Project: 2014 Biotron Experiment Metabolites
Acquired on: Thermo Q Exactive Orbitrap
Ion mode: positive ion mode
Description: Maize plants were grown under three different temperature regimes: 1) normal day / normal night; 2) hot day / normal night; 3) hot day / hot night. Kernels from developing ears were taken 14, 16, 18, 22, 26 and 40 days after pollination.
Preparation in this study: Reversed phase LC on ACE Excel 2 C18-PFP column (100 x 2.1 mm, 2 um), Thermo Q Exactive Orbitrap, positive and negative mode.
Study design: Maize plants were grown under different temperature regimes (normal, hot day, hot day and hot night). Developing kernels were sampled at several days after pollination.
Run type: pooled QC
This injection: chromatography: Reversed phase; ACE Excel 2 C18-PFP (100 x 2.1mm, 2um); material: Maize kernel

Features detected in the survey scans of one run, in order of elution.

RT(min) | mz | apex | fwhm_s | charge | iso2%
13.06 | 81.5210 | 1.3e6 | 3 | - | -
13.06 | 83.0813 | 1.2e5 | 5 | - | -
13.07 | 281.2475 | 1.7e5 | 5 | 1 | -
13.08 | 299.2584 | 4.2e5 | 4 | 1 | -
13.08 | 219.1383 | 1.7e5 | 4 | 2 | -
13.08 | 317.2685 | 1.1e5 | 5 | - | -
13.08 | 110.5223 | 2.7e5 | 2 | - | -
13.08 | 335.2190 | 2.0e5 | 5 | 1 | -
13.10 | 83.0803 | 1.1e5 | 1 | - | -
13.10 | 156.0423 | 1.2e5 | 73 | - | -
13.11 | 82.0227 | 7.5e4 | 5 | - | -
13.15 | 250.1183 | 6.1e5 | 5 | 1 | -
13.15 | 500.2750 | 2.7e5 | 5 | 1 | -
13.15 | 258.6236 | 1.9e5 | 4 | 2 | -
13.16 | 90.5073 | 7.6e4 | 21 | - | -
13.17 | 279.1368 | 9.6e4 | 4 | 2 | -
13.17 | 110.5223 | 2.7e5 | 6 | - | -
13.19 | 332.2193 | 8.9e4 | 10 | 1 | -
13.21 | 279.6472 | 4.8e5 | 5 | - | -
13.21 | 522.3456 | 2.0e5 | 5 | 1 | -
13.21 | 197.1900 | 7.7e4 | 12 | - | -
13.23 | 295.2266 | 1.8e5 | 14 | 1 | -
13.24 | 209.1537 | 2.3e5 | 5 | 1 | -
13.24 | 81.5211 | 1.0e6 | 6 | - | -
13.25 | 141.0910 | 1.0e5 | 5 | - | -
13.26 | 335.0999 | 1.0e6 | 17 | 1 | -
13.26 | 239.1275 | 3.2e5 | 4 | 1 | -
13.26 | 110.5223 | 2.7e5 | 4 | - | -
13.26 | 295.1904 | 1.5e5 | 8 | 1 | -
13.26 | 316.2246 | 1.0e5 | 21 | - | -
13.28 | 83.0527 | 1.3e5 | 9 | - | -
13.28 | 111.0208 | 1.1e6 | 9 | - | -
13.28 | 90.5266 | 8.7e5 | 12 | - | -
13.29 | 111.5413 | 2.4e5 | 14 | - | -
13.29 | 83.0693 | 1.3e5 | 3 | - | -
13.30 | 110.5223 | 2.6e5 | 8 | - | -
13.30 | 280.2638 | 2.2e5 | 14 | - | -
13.31 | 320.2557 | 1.7e5 | 7 | 1 | -
13.32 | 183.0807 | 6.6e5 | 4 | 1 | -
13.32 | 249.2212 | 1.3e5 | 9 | 1 | -
13.33 | 83.0410 | 1.5e5 | 5 | - | -
13.34 | 287.6333 | 1.2e5 | 6 | 2 | -
13.35 | 83.0809 | 1.6e5 | 5 | - | -
13.36 | 279.6473 | 7.9e5 | 6 | 2 | -
13.36 | 610.3085 | 9.5e4 | 6 | - | -
13.37 | 294.2427 | 1.7e5 | 13 | 1 | -
13.38 | 315.2528 | 9.4e4 | 5 | - | -
13.38 | 454.2925 | 1.4e5 | 4 | 1 | -
13.40 | 81.5211 | 8.7e5 | 5 | - | -
13.41 | 297.2421 | 1.3e5 | 7 | - | -
13.44 | 90.5266 | 6.8e5 | 28 | - | -
13.44 | 214.2167 | 4.0e5 | 20 | - | -
13.45 | 110.5223 | 2.7e5 | 6 | - | -
13.46 | 83.0811 | 1.5e5 | 2 | - | -
13.47 | 269.2112 | 2.5e5 | 5 | 1 | -
13.47 | 111.0208 | 1.0e6 | 17 | - | -
13.47 | 313.2739 | 1.7e5 | 6 | - | -
13.47 | 398.7623 | 1.5e5 | 87 | 2 | -
13.49 | 231.2110 | 9.0e4 | 19 | - | -
13.49 | 83.0415 | 1.6e5 | 7 | - | -
13.50 | 292.2245 | 7.9e4 | 4 | - | -
13.51 | 81.5211 | 8.2e5 | 4 | - | -
13.51 | 83.0815 | 1.4e5 | 2 | - | -
13.51 | 267.1719 | 1.2e5 | 3 | - | -
13.51 | 123.0461 | 7.6e4 | 13 | - | -
13.51 | 83.0414 | 1.4e5 | 4 | - | -
13.51 | 176.1394 | 8.9e4 | 90 | - | -
13.52 | 167.0706 | 2.6e5 | 5 | 1 | -
13.54 | 102.0553 | 1.1e5 | 235 | - | -
13.55 | 110.5223 | 2.5e5 | 11 | - | -
13.55 | 412.7769 | 1.9e5 | 86 | - | -
13.55 | 81.5211 | 7.3e5 | 6 | - | -
13.55 | 89.5072 | 2.4e5 | 2 | - | -
13.58 | 476.2753 | 1.8e5 | 4 | 1 | -
13.59 | 89.5072 | 1.8e5 | 2 | - | -
13.59 | 215.1641 | 1.1e5 | 4 | - | -
13.61 | 127.1120 | 1.3e5 | 5 | - | -
13.61 | 89.5072 | 2.0e5 | 2 | - | -
13.61 | 83.0809 | 1.5e5 | 5 | - | -
13.61 | 452.3218 | 9.7e4 | 5 | 1 | -
13.62 | 457.2777 | 1.1e5 | 4 | 1 | -
13.63 | 507.2701 | 1.1e5 | 6 | 1 | -
13.63 | 485.2872 | 1.7e5 | 6 | 1 | -
13.63 | 394.3296 | 1.0e5 | 4 | 1 | -
13.63 | 467.2775 | 8.3e4 | 6 | - | -
13.63 | 372.3471 | 7.7e4 | 5 | - | -
13.64 | 155.1068 | 8.1e4 | 8 | - | -
13.65 | 335.2191 | 2.1e5 | 6 | 1 | -
13.65 | 435.2515 | 1.4e5 | 12 | - | -
13.66 | 167.0341 | 1.4e5 | 4 | - | -
13.66 | 249.1848 | 1.3e5 | 5 | 1 | -
13.66 | 149.0234 | 1.3e5 | 4 | - | -
13.66 | 311.2217 | 1.1e5 | 16 | 1 | -
13.66 | 279.1589 | 2.7e5 | 4 | 1 | -
13.66 | 194.1180 | 9.2e4 | 117 | - | -
13.67 | 534.3637 | 9.3e4 | 4 | - | -
13.68 | 355.2845 | 1.5e5 | 4 | 1 | -
13.68 | 539.3187 | 1.3e5 | 4 | 1 | -
13.68 | 337.2734 | 1.1e5 | 9 | 1 | -
13.68 | 333.2039 | 1.1e5 | 10 | - | -
